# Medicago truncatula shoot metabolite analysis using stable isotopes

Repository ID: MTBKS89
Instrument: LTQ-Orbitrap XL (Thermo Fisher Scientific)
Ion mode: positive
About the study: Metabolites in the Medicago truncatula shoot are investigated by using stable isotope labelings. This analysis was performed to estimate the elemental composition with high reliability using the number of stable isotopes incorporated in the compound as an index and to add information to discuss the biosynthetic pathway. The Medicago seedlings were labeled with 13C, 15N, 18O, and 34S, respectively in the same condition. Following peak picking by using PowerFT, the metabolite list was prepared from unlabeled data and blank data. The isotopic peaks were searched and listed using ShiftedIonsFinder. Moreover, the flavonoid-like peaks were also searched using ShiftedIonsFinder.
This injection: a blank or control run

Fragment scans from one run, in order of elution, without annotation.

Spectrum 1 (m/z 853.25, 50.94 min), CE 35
267.06, 47 / 281.30, 23 / 282.08, 24 / 283.27, 23 / 355.16, 65 / 356.15, 32 / 357.19, 57 / 358.23, 33 / 372.43, 33 / 446.07, 20 / 446.74, 23 / 571.18, 23 / 574.27, 27 / 577.61, 25 / 578.78, 19 / 599.61, 23 / 638.52, 42 / 672.91, 19 / 723.58, 34 / 767.61, 57 / 768.46, 21 / 793.77, 36 / 794.66, 19 / 806.61, 23 / 816.46, 100 / 817.69, 96 / 834.60, 52 / 835.66, 56

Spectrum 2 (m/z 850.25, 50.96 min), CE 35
267.09, 13 / 281.19, 28 / 297.11, 4 / 325.25, 7 / 341.10, 13 / 355.11, 100 / 371.05, 28 / 429.04, 24 / 445.07, 29 / 503.01, 26 / 518.88, 11 / 576.74, 16 / 813.82, 13 / 814.64, 90

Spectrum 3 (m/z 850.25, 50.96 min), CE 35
267.12, 12 / 281.20, 26 / 297.04, 8 / 324.98, 9 / 342.17, 9 / 355.02, 54 / 356.12, 40 / 371.10, 25 / 372.22, 9 / 429.33, 9 / 445.03, 21 / 446.11, 14 / 503.33, 14 / 504.20, 22 / 515.45, 9 / 525.38, 8 / 593.67, 12 / 595.48, 9 / 623.72, 9 / 637.39, 25 / 703.54, 12 / 705.37, 9 / 793.69, 8 / 805.70, 36 / 814.64, 9 / 815.67, 100 / 832.75, 16 / 833.89, 19

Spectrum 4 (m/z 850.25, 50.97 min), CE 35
267.13, 10 / 269.06, 7 / 281.08, 25 / 282.29, 11 / 283.28, 9 / 341.16, 10 / 355.12, 69 / 356.12, 41 / 357.21, 31 / 371.06, 14 / 372.17, 13 / 373.11, 7 / 429.12, 19 / 430.09, 7 / 431.09, 11 / 445.04, 17 / 446.09, 12 / 447.12, 11 / 502.92, 16 / 504.01, 12 / 505.06, 12 / 577.76, 11 / 578.82, 6 / 637.31, 7 / 805.45, 6 / 815.60, 76 / 816.62, 100 / 833.69, 10

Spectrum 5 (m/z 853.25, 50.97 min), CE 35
269.19, 11 / 281.20, 19 / 341.92, 14 / 355.07, 29 / 356.18, 34 / 357.16, 37 / 358.28, 15 / 372.25, 11 / 373.43, 13 / 446.97, 11 / 522.62, 10 / 578.69, 15 / 638.41, 17 / 653.43, 9 / 661.61, 11 / 663.38, 11 / 705.53, 20 / 740.85, 10 / 768.40, 13 / 792.98, 17 / 794.82, 12 / 806.60, 20 / 807.72, 16 / 809.51, 14 / 816.81, 35 / 817.75, 100 / 834.62, 20 / 835.85, 25

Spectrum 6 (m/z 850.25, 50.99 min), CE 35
251.10, 5 / 267.16, 13 / 281.11, 29 / 297.08, 4 / 325.14, 6 / 341.15, 10 / 355.09, 100 / 370.97, 27 / 429.03, 24 / 445.00, 28 / 502.93, 29 / 518.89, 11 / 576.77, 15 / 592.74, 5 / 814.07, 28 / 814.73, 80

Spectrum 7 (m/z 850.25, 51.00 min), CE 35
267.10, 11 / 281.18, 24 / 282.22, 4 / 341.23, 10 / 342.27, 5 / 355.09, 60 / 356.16, 49 / 371.10, 18 / 372.29, 11 / 429.24, 8 / 430.14, 10 / 445.05, 20 / 446.15, 18 / 502.70, 5 / 503.59, 10 / 518.98, 8 / 576.86, 5 / 577.81, 8 / 597.46, 4 / 637.30, 14 / 647.01, 6 / 777.69, 5 / 805.39, 15 / 806.08, 6 / 815.62, 100 / 820.70, 5 / 832.63, 8 / 833.75, 8

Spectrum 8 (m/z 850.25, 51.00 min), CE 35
267.00, 16 / 268.14, 7 / 281.17, 27 / 282.16, 9 / 283.08, 8 / 341.08, 10 / 343.12, 7 / 355.15, 53 / 356.08, 37 / 357.17, 35 / 370.98, 9 / 372.08, 8 / 373.06, 8 / 429.03, 13 / 429.95, 8 / 431.08, 10 / 445.02, 13 / 446.13, 11 / 447.10, 12 / 503.04, 11 / 504.11, 12 / 505.06, 13 / 576.65, 6 / 578.70, 9 / 814.72, 9 / 815.65, 44 / 816.60, 100 / 833.57, 7

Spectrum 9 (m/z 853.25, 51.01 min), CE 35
267.30, 9 / 268.21, 10 / 281.17, 11 / 312.95, 12 / 341.03, 11 / 355.21, 38 / 356.15, 33 / 357.17, 30 / 358.12, 31 / 373.09, 15 / 520.85, 10 / 522.31, 13 / 597.91, 8 / 638.51, 16 / 639.27, 10 / 650.23, 10 / 723.05, 12 / 740.65, 9 / 754.60, 8 / 765.25, 11 / 793.56, 17 / 795.60, 17 / 806.47, 20 / 807.49, 10 / 816.94, 43 / 817.64, 100 / 834.75, 44 / 835.73, 26

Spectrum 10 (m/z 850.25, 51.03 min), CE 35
251.18, 4 / 267.09, 12 / 281.12, 30 / 297.14, 5 / 325.23, 5 / 341.15, 14 / 355.14, 100 / 371.15, 29 / 429.19, 25 / 445.02, 32 / 502.98, 31 / 518.98, 10 / 576.61, 17 / 592.75, 5 / 814.05, 23 / 814.72, 81

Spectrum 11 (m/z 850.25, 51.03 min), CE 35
281.14, 26 / 342.27, 18 / 355.37, 40 / 356.29, 26 / 372.05, 19 / 413.67, 15 / 445.17, 13 / 446.05, 21 / 501.46, 17 / 563.49, 16 / 568.70, 18 / 586.62, 19 / 613.29, 15 / 637.20, 53 / 638.39, 43 / 705.43, 15 / 707.61, 14 / 709.91, 16 / 735.39, 16 / 762.90, 19 / 793.36, 15 / 799.13, 14 / 805.57, 100 / 808.00, 16 / 815.54, 95 / 832.88, 29 / 833.67, 56 / 834.62, 15

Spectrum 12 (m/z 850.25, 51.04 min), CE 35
250.94, 5 / 267.16, 9 / 281.13, 25 / 282.10, 11 / 325.20, 5 / 341.12, 10 / 342.18, 5 / 355.14, 61 / 356.18, 39 / 357.12, 14 / 371.12, 13 / 372.06, 8 / 429.06, 13 / 430.19, 12 / 444.97, 16 / 446.01, 19 / 447.09, 6 / 502.77, 9 / 503.96, 13 / 504.97, 4 / 520.02, 5 / 577.71, 9 / 578.82, 5 / 815.07, 28 / 815.75, 100 / 816.69, 48 / 833.55, 5
